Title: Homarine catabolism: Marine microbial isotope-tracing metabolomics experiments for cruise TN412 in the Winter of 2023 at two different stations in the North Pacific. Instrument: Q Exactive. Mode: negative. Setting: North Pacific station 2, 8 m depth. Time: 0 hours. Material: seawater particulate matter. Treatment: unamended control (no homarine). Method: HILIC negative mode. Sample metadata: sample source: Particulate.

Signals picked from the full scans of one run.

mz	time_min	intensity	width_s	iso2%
164.082	7.09	1.1e5	8	-
201.089	7.09	1.0e5	6	-
199.073	7.09	1.0e5	6	-
138.030	7.09	9.8e4	9	-
239.106	7.09	9.7e4	6	-
230.105	7.09	9.6e4	10	-
127.050	7.09	9.5e4	8	-
96.008	7.09	9.5e4	5	-
95.060	7.09	9.2e4	18	-
94.004	7.09	9.1e4	3	-
112.039	7.09	8.7e4	5	-
137.046	7.09	8.6e4	14	-
93.045	7.09	7.4e4	18	-
72.992	7.09	7.1e4	29	-
110.024	7.09	6.9e4	10	-
141.066	7.09	6.8e4	3	-
87.008	7.09	6.3e4	19	-
112.050	7.09	5.9e4	20	-
824.726	7.12	8.2e4	70	-
212.236	7.12	4.2e4	11	-
61.005	7.14	5.9e4	4	-
61.036	7.14	5.7e4	33	-
85.040	7.18	4.3e4	29	-
367.882	7.26	2.0e5	86	-
377.983	7.26	4.8e4	21	-
61.017	7.28	2.9e5	6	-
90.027	7.28	1.9e5	30	-
293.176	7.28	5.3e4	5	-
149.082	7.28	4.4e4	30	-
347.886	7.29	2.1e5	92	-
135.030	7.29	1.2e5	18	-
87.044	7.31	2.5e5	9	-
632.794	7.31	5.4e4	18	-
169.098	7.35	1.6e5	121	-
140.985	7.35	5.0e4	17	-
211.912	7.37	7.1e4	6	-
80.916	7.37	4.7e4	36	-
176.082	7.44	6.5e4	14	-
72.992	7.44	4.9e4	46	-
200.057	7.44	4.6e4	19	-
121.059	7.48	6.6e4	6	-
61.027	7.48	5.9e4	50	-
237.089	7.48	5.6e4	8	-
169.051	7.48	4.8e4	35	-
230.105	7.48	4.7e4	8	-
159.030	7.48	4.7e4	6	-
546.825	7.49	7.1e4	49	-
196.062	7.49	6.0e4	16	-
137.071	7.51	4.7e4	12	-
401.871	7.51	4.4e4	22	-
76.003	7.52	5.8e4	29	-
130.086	7.57	2.0e5	15	-
87.044	7.58	2.4e5	16	-
152.001	7.58	7.6e4	25	-
191.057	7.58	5.3e4	26	-
239.106	7.58	5.2e4	18	-
417.976	7.58	4.6e4	13	-
187.062	7.60	1.2e5	8	-
76.987	7.61	1.4e5	9	-
137.940	7.61	5.8e4	54	-
115.014	7.61	4.3e4	36	-
61.002	7.64	2.1e5	6	-
155.082	7.64	5.2e4	19	-
95.975	7.72	4.3e4	23	-
116.927	7.74	2.4e5	127	-
154.946	7.74	4.6e4	5	-
102.055	7.75	1.3e5	74	-
138.030	7.75	6.8e4	35	-
176.082	7.75	6.2e4	15	-
84.027	7.77	6.5e4	41	-
146.054	7.78	6.8e4	22	-
184.007	7.78	5.8e4	65	-
180.052	7.78	5.7e4	11	-
72.008	7.78	5.6e4	46	-
73.016	7.78	4.8e4	34	-
119.048	7.78	4.6e4	38	-
123.067	7.80	5.9e4	21	-
101.980	7.80	5.7e4	13	-
211.912	7.80	4.6e4	19	-
61.001	7.83	3.9e5	59	-
61.017	7.83	3.5e5	8	-
146.024	7.83	4.9e4	19	-
76.969	7.84	3.4e5	37	-
156.942	7.86	4.3e4	14	-
230.105	7.87	5.4e4	36	-
121.059	7.87	5.0e4	35	-
71.013	7.87	4.6e4	23	-
61.004	7.87	4.2e4	12	-
119.060	7.89	1.4e5	39	-
61.027	7.89	5.1e4	4	-
172.070	7.89	4.8e4	8	-
100.039	7.90	8.8e4	24	-
66.009	7.94	5.2e5	15	-
122.035	7.94	4.8e5	15	-
171.067	7.94	4.8e5	27	-
110.035	7.94	4.2e5	9	-
124.051	7.94	3.8e5	22	-
107.024	7.94	3.7e5	31	-
111.055	7.94	3.7e5	18	-
108.019	7.94	3.3e5	6	-
